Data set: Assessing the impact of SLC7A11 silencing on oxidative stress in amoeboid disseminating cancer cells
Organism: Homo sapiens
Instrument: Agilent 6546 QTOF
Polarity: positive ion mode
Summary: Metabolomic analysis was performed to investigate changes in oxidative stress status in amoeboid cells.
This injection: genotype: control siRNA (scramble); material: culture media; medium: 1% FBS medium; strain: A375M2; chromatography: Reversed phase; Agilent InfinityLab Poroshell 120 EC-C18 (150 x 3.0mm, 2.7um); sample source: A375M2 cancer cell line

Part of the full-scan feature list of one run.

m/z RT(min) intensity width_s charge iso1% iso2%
427.184 3.67 7.0e3 8 - - -
508.050 3.67 5.9e3 14 - - -
581.256 3.67 5.6e3 9 - - -
126.054 3.69 2.5e4 12 - - -
258.143 3.69 2.4e4 12 1 22 -
241.117 3.69 2.0e4 10 1 15 -
551.110 3.69 1.2e4 8 1 21 -
514.067 3.69 9.7e3 9 1 23 -
332.096 3.69 8.7e3 10 - - -
153.065 3.69 6.5e3 10 - - -
536.048 3.69 6.2e3 10 - - -
587.273 3.69 5.8e3 10 - - -
119.089 3.69 5.7e3 17 - - -
245.148 3.71 1.8e4 10 1 17 -
199.070 3.71 1.3e4 9 - - -
147.112 3.71 1.2e4 14 - - -
529.128 3.71 1.2e4 8 1 27 -
227.138 3.71 1.1e4 8 1 17 -
142.085 3.71 9.4e3 9 - - -
492.085 3.71 8.5e3 11 1 32 -
167.117 3.71 6.9e3 13 - - -
510.256 3.71 6.1e3 10 1 32 -
235.995 3.72 3.0e4 10 1 11 8
239.104 3.72 1.4e4 25 - - -
102.091 3.72 1.2e4 8 - - -
192.006 3.72 1.1e4 11 - - -
202.179 3.72 8.4e3 6 - - -
304.185 3.72 6.8e3 7 - - -
470.982 3.72 5.9e3 9 - - -
204.132 3.74 2.5e4 15 1 13 -
192.031 3.74 2.1e4 12 1 10 -
158.018 3.74 1.5e4 13 - - -
477.903 3.74 9.9e3 11 - - -
455.921 3.74 8.1e3 11 - - -
300.190 3.74 5.4e3 11 - - -
214.013 3.76 2.6e4 7 1 9 -
433.939 3.76 7.3e3 9 - - -
257.987 3.76 7.0e3 9 - - -
492.965 3.76 6.8e3 10 - - -
427.923 3.76 6.5e3 9 - - -
471.887 3.76 5.5e3 6 - - -
449.905 3.77 6.4e3 9 - - -
244.048 3.79 6.4e3 11 - - -
230.156 3.79 6.2e3 11 - - -
132.986 3.81 2.0e4 13 - - -
204.055 3.81 1.7e4 17 1 25 -
266.030 3.81 1.2e4 7 - - -
376.027 3.81 7.9e3 7 - - -
339.989 3.81 5.6e3 24 - - -
383.114 3.82 2.3e4 12 1 18 -
156.032 3.82 2.2e4 21 1 10 -
175.118 3.82 1.7e4 17 - - -
169.057 3.82 9.9e3 20 - - -
405.090 3.82 7.7e3 8 - - -
142.017 3.82 5.5e3 21 - - -
219.025 3.84 2.4e4 18 - - -
257.133 3.84 1.1e4 11 - - -
390.189 3.84 8.8e3 6 - - -
212.973 3.84 7.8e3 15 - - -
331.995 3.86 3.3e4 19 1 12 -
295.092 3.86 1.8e4 13 1 24 -
320.130 3.86 8.8e3 17 - - -
205.067 3.86 7.4e3 14 - - -
471.055 3.86 6.5e3 16 1 27 -
316.018 3.86 6.1e3 21 - - -
353.977 3.87 2.3e4 21 - - -
264.897 3.87 2.1e4 26 - - -
224.905 3.87 1.0e4 28 - - -
434.153 3.87 9.5e3 9 - - -
216.053 3.87 8.5e3 20 - - -
337.999 3.87 7.9e3 20 1 34 -
381.976 3.87 5.8e3 18 - - -
276.074 3.87 5.7e3 19 - - -
462.842 3.89 9.3e3 27 - - -
279.115 3.89 8.8e3 12 1 22 -
202.038 3.89 6.1e3 19 - - -
515.019 3.89 5.5e3 15 - - -
369.944 3.89 5.5e3 23 - - -
164.919 3.91 1.8e4 28 - - -
253.999 3.92 7.7e3 18 - - -
582.269 3.92 7.2e3 28 - - -
375.959 3.94 1.7e4 22 1 13 -
140.067 3.96 2.2e4 19 - - -
362.864 3.96 5.9e3 32 - - -
632.788 3.99 6.1e3 19 - - -
600.280 4.01 1.6e4 35 - - -
434.843 4.01 1.3e4 23 - - -
384.846 4.02 7.3e3 26 - - -
456.825 4.04 1.1e4 24 - - -
412.862 4.06 1.8e4 21 - - -
416.960 4.06 6.3e3 20 - - -
258.881 4.07 9.8e3 19 - - -
356.847 4.07 6.6e3 17 - - -
378.829 4.09 5.9e3 24 - - -
263.144 4.11 5.9e3 18 - - -
218.888 4.12 9.2e3 18 - - -
334.866 4.12 6.0e3 19 - - -
236.899 4.14 2.9e4 20 - - -
922.004 4.14 1.1e4 19 1 21 -
198.939 4.14 9.3e3 15 1 23 23
298.868 4.14 6.5e3 7 - - -
158.960 4.16 3.5e4 11 - - -
118.920 4.16 2.4e4 12 - - -
176.970 4.16 2.2e4 9 - - -
390.880 4.16 1.8e4 15 - - -
394.979 4.16 1.4e4 20 - - -
102.925 4.16 1.0e4 7 - - -
116.941 4.16 8.8e3 11 - - -
428.827 4.16 7.9e3 11 - - -
180.929 4.16 5.9e3 15 - - -
100.021 4.17 1.6e4 5 - - -
146.026 4.17 1.5e4 5 - - -
218.939 4.17 8.9e3 11 - - -
214.013 4.17 6.0e3 4 - - -
192.031 4.17 5.7e3 5 - - -
110.975 4.19 1.7e4 4 - - -
128.985 4.19 1.6e4 3 - - -
254.148 4.19 1.5e4 6 - - -
486.069 4.19 1.4e4 6 1 24 -
199.106 4.19 1.3e4 5 - - -
100.990 4.19 1.0e4 3 - - -
508.050 4.19 9.7e3 4 - - -
363.967 4.19 6.6e3 7 - - -
172.040 4.19 6.4e3 5 - - -
181.096 4.21 3.8e4 5 1 11 -
262.127 4.21 2.5e4 5 - - -
492.085 4.21 1.4e4 5 - - -
470.102 4.21 1.4e4 5 - - -
204.122 4.21 1.3e4 4 - - -
502.132 4.21 1.3e4 4 - - -
158.117 4.21 1.0e4 5 - - -
154.968 4.21 9.0e3 7 - - -
722.155 4.21 8.5e3 4 - - -
352.160 4.21 8.1e3 6 - - -
414.090 4.21 7.7e3 5 - - -
112.075 4.21 7.4e3 5 - - -
166.071 4.21 7.0e3 4 - - -
706.092 4.21 6.9e3 4 - - -
716.140 4.21 6.8e3 4 - - -
303.105 4.21 6.2e3 5 - - -
227.138 4.21 5.7e3 6 - - -
216.122 4.21 5.5e3 6 - - -
181.107 4.21 5.5e3 5 - - -
110.096 4.21 5.5e3 5 - - -
122.059 4.22 2.8e4 8 - - -
274.090 4.22 2.2e4 4 - - -
508.148 4.22 2.1e4 4 - - -
105.000 4.22 1.8e4 7 - - -
694.156 4.22 8.6e3 4 - - -
111.007 4.22 8.6e3 5 - - -
380.030 4.22 7.8e3 5 - - -
238.069 4.22 6.6e3 4 - - -
105.036 4.22 5.9e3 6 - - -
256.080 4.22 5.8e3 4 - - -
169.096 4.22 5.7e3 17 - - -
451.005 4.24 3.8e4 5 1 18 -
314.083 4.24 1.9e4 8 1 20 -
412.957 4.24 1.8e4 6 - - -
637.014 4.24 1.6e4 4 - - -
615.032 4.24 1.6e4 4 - - -
407.030 4.24 1.5e4 5 - - -
658.995 4.24 1.4e4 6 - - -
665.011 4.24 1.1e4 5 - - -
294.098 4.24 1.1e4 6 - - -
643.028 4.24 9.3e3 5 - - -
851.021 4.24 8.5e3 5 - - -
857.036 4.24 8.5e3 4 - - -
873.001 4.24 7.2e3 5 - - -
879.017 4.24 6.4e3 4 - - -
626.964 4.24 6.1e3 5 - - -
107.072 4.26 3.9e4 7 1 10 -
229.153 4.26 3.6e4 6 1 13 -
137.046 4.26 3.3e4 7 - - -
444.988 4.26 2.2e4 6 - - -
552.048 4.26 2.2e4 3 - - -
153.081 4.26 2.2e4 6 - - -
434.941 4.26 2.1e4 7 - - -
202.179 4.26 1.9e4 6 - - -
158.128 4.26 1.6e4 6 - - -
153.039 4.26 1.3e4 4 - - -
110.034 4.26 1.1e4 4 - - -
109.051 4.26 1.1e4 7 - - -
620.949 4.26 1.0e4 6 - - -
429.010 4.26 9.4e3 6 - - -
642.932 4.26 9.3e3 6 - - -
356.945 4.26 8.9e3 6 - - -
648.948 4.26 7.9e3 7 - - -
230.980 4.26 7.5e3 6 - - -
390.965 4.26 7.1e3 8 - - -
205.135 4.26 6.6e3 9 - - -
834.962 4.26 6.4e3 5 - - -
230.989 4.26 6.4e3 4 - - -
360.022 4.27 3.7e4 5 - - -
473.086 4.27 2.5e4 5 1 36 -
245.148 4.27 2.3e4 10 1 14 -
344.045 4.27 2.3e4 4 - - -
428.925 4.27 2.0e4 7 - - -
108.044 4.27 2.0e4 7 - - -
450.907 4.27 7.5e3 9 - - -
457.988 4.27 6.3e3 4 - - -
248.148 4.27 6.2e3 5 - - -
304.185 4.27 6.2e3 10 - - -
138.065 4.27 5.8e3 5 - - -
413.048 4.27 5.8e3 5 - - -
256.011 4.27 5.4e3 4 - - -
241.153 4.29 2.8e4 13 1 21 -
382.003 4.29 6.9e3 4 - - -
618.105 4.29 6.3e3 4 - - -
269.043 4.31 3.9e4 8 1 10 -
112.086 4.31 1.7e4 7 - - -
152.039 4.31 9.4e3 8 - - -
301.030 4.31 6.4e3 9 - - -
265.963 4.31 5.6e3 13 - - -
251.032 4.32 2.8e4 8 1 16 -
116.070 4.32 2.6e4 10 - - -
189.050 4.32 2.2e4 9 1 21 15
281.060 4.32 2.1e4 9 1 25 19
167.080 4.32 2.0e4 9 - - -
213.122 4.32 1.9e4 9 1 22 -
254.159 4.32 1.7e4 9 - - -
235.055 4.32 1.7e4 9 - - -
459.012 4.32 1.6e4 9 - - -
395.005 4.32 1.3e4 9 1 20 -
273.050 4.32 1.2e4 7 - - -
313.010 4.32 1.1e4 8 - - -
240.133 4.32 1.1e4 10 - - -
251.068 4.32 9.5e3 8 - - -
213.544 4.32 9.2e3 6 - - -
442.052 4.32 8.8e3 7 - - -
300.413 4.32 7.9e3 7 - - -
295.032 4.32 7.7e3 8 - - -
300.475 4.32 6.9e3 8 - - -
379.027 4.32 5.8e3 9 - - -
555.121 4.34 3.9e4 8 1 28 8
175.118 4.34 3.9e4 9 1 9 -
174.110 4.34 3.0e4 9 - - -
224.101 4.34 2.0e4 9 - - -
539.144 4.34 1.8e4 8 1 48 19
344.128 4.34 1.6e4 9 1 25 -
114.102 4.34 1.5e4 9 - - -
599.322 4.34 1.5e4 7 1 34 -
448.061 4.34 1.4e4 9 1 22 -
169.132 4.34 1.4e4 10 - - -
142.937 4.34 1.2e4 11 - - -
457.023 4.34 1.2e4 10 1 29 -
199.070 4.34 1.1e4 11 - - -
239.148 4.34 1.1e4 12 - - -
253.065 4.34 1.0e4 8 - - -
143.081 4.34 9.2e3 13 - - -
300.435 4.34 9.0e3 7 - - -
300.455 4.34 8.5e3 8 - - -
432.084 4.34 8.0e3 8 - - -
304.136 4.34 7.8e3 8 - - -
524.045 4.34 6.6e3 8 - - -
470.042 4.34 6.5e3 8 - - -
300.505 4.34 5.5e3 8 3 51 -
223.105 4.34 5.4e3 12 - - -
494.982 4.36 2.5e4 10 1 15 -
325.036 4.36 2.2e4 9 1 15 -
142.085 4.36 2.1e4 10 1 14 -
365.940 4.36 2.0e4 14 - - -
164.919 4.36 1.4e4 15 - - -
124.024 4.36 1.4e4 12 - - -
282.154 4.36 1.4e4 9 - - -
110.059 4.36 1.2e4 10 - - -
516.964 4.36 1.1e4 8 - - -
387.922 4.36 8.2e3 15 - - -
476.059 4.36 7.1e3 8 - - -
416.986 4.36 7.0e3 11 - - -
359.931 4.36 6.8e3 12 - - -
510.947 4.36 6.3e3 10 - - -
349.963 4.36 5.8e3 15 - - -
100.075 4.36 5.4e3 11 - - -
497.116 4.37 2.3e4 7 1 24 -
327.981 4.37 2.2e4 12 - - -
173.091 4.37 2.0e4 9 - - -
127.086 4.37 1.6e4 9 - - -
327.065 4.37 1.4e4 11 1 35 -
519.921 4.37 1.1e4 12 - - -
393.939 4.37 8.4e3 9 - - -
281.072 4.37 7.8e3 10 - - -
538.945 4.37 6.6e3 10 - - -
197.136 4.37 6.0e3 9 - - -
140.009 4.37 5.9e3 11 - - -
368.074 4.39 3.6e4 7 1 19 -
100.038 4.39 1.6e4 8 - - -
352.097 4.39 1.4e4 7 1 27 -
319.019 4.39 1.3e4 11 - - -
381.906 4.39 1.3e4 13 - - -
156.092 4.39 1.1e4 9 - - -
401.008 4.39 1.0e4 9 - - -
541.902 4.39 9.9e3 11 - - -
127.050 4.39 9.2e3 8 - - -
390.056 4.39 9.1e3 8 - - -
106.013 4.39 7.9e3 12 - - -
417.243 4.39 7.8e3 9 - - -
374.078 4.39 7.2e3 7 - - -
220.944 4.39 7.1e3 47 - - -
686.908 4.39 6.7e3 11 - - -
343.043 4.39 6.7e3 11 - - -
155.973 4.39 5.5e3 10 - - -
239.032 4.41 2.4e4 8 1 9 -
439.110 4.41 1.1e4 5 - - -
336.999 4.41 6.5e3 9 - - -
466.041 4.41 6.4e3 7 - - -
245.049 4.42 3.8e4 9 1 10 -
436.976 4.42 1.9e4 8 - - -
214.001 4.42 1.0e4 10 - - -
399.018 4.42 8.3e3 8 - - -
198.023 4.42 8.1e3 11 - - -
258.027 4.42 6.7e3 15 - - -
152.018 4.42 6.6e3 7 - - -
581.983 4.42 6.5e3 7 - - -
239.042 4.42 5.6e3 10 - - -
566.006 4.42 5.4e3 7 - - -
458.959 4.44 7.5e3 8 - - -
171.112 4.46 1.2e4 10 - - -
452.942 4.46 7.8e3 9 - - -
227.033 4.46 6.0e3 9 - - -
326.121 4.47 6.7e3 29 - - -
394.979 4.49 1.4e4 22 - - -
224.905 4.51 6.8e3 18 - - -
268.147 4.51 6.2e3 24 - - -
118.947 4.54 5.8e3 17 - - -
158.968 4.54 5.7e3 26 - - -
264.897 4.56 9.0e3 23 - - -
258.880 4.56 8.9e3 18 - - -
334.865 4.56 6.7e3 26 - - -
356.847 4.56 5.6e3 19 - - -
456.825 4.57 1.1e4 24 - - -
196.916 4.57 8.8e3 45 - - -
135.002 4.57 7.9e3 14 - - -
236.908 4.57 7.3e3 23 - - -
267.143 4.59 3.6e4 27 - - -
126.936 4.59 1.0e4 20 - - -
348.911 4.59 9.1e3 15 - - -
610.804 4.59 7.8e3 40 - - -
136.921 4.59 7.1e3 15 - - -
230.889 4.59 6.1e3 31 - - -
121.050 4.61 6.0e3 22 - - -
326.929 4.62 1.4e4 24 - - -
140.949 4.62 1.0e4 21 - - -
117.930 4.62 7.7e3 11 - - -
632.785 4.62 6.7e3 29 - - -
414.838 4.62 5.4e3 26 - - -
203.051 4.64 2.8e4 20 - - -
138.065 4.66 2.4e4 18 1 13 -
342.895 4.66 1.3e4 57 - - -
218.888 4.66 1.1e4 20 - - -
111.054 4.66 6.9e3 17 - - -
255.096 4.72 9.3e3 32 - - -
312.103 4.77 7.7e3 28 - - -
239.104 4.79 6.8e3 30 - - -
185.100 4.81 2.5e4 29 1 10 -
260.195 4.82 2.9e4 15 1 15 -
157.096 4.82 1.9e4 27 1 16 -
275.060 4.84 1.1e4 30 - - -
232.099 4.84 9.5e3 26 - - -
620.968 4.86 6.9e3 31 - - -
440.861 4.89 5.6e3 8 - - -
433.945 4.91 6.0e3 8 - - -
482.953 4.91 5.8e3 28 - - -
254.081 4.94 1.2e4 27 - - -
203.101 4.94 6.6e3 13 - - -
167.091 4.94 5.8e3 26 - - -
374.914 4.96 1.2e4 20 - - -
445.006 4.97 3.0e4 28 1 17 -
206.011 4.97 6.0e3 29 - - -
304.948 4.99 1.5e4 52 - - -
110.069 4.99 1.3e4 41 - - -
466.987 4.99 1.1e4 25 - - -
420.105 4.99 6.2e3 23 - - -
239.032 4.99 5.7e3 31 - - -
412.168 4.99 5.7e3 26 - - -
147.051 5.01 2.8e4 29 - - -
220.027 5.01 2.4e4 24 - - -
128.070 5.01 2.3e4 28 - - -
262.127 5.01 1.8e4 6 - - -
374.909 5.01 1.6e4 7 - - -
450.115 5.01 9.5e3 17 - - -
174.990 5.01 6.2e3 12 - - -
294.081 5.01 6.0e3 11 - - -
240.133 5.01 5.8e3 5 - - -
258.143 5.02 4.0e4 6 1 15 -
281.123 5.02 3.1e4 10 1 17 -
401.100 5.02 2.7e4 18 1 23 -
310.058 5.02 2.2e4 17 1 18 -
385.132 5.02 1.7e4 18 1 23 -
235.117 5.02 1.6e4 10 - - -
577.062 5.02 1.3e4 19 - - -
116.070 5.02 1.0e4 5 - - -
429.028 5.02 8.2e3 23 1 33 -
183.093 5.02 8.2e3 24 - - -
166.065 5.02 8.0e3 26 - - -
173.011 5.02 7.6e3 9 - - -
566.194 5.02 6.9e3 11 1 55 31
100.075 5.02 6.8e3 7 - - -
332.191 5.02 6.4e3 20 - - -
381.015 5.02 6.1e3 27 - - -
499.067 5.02 5.6e3 19 - - -
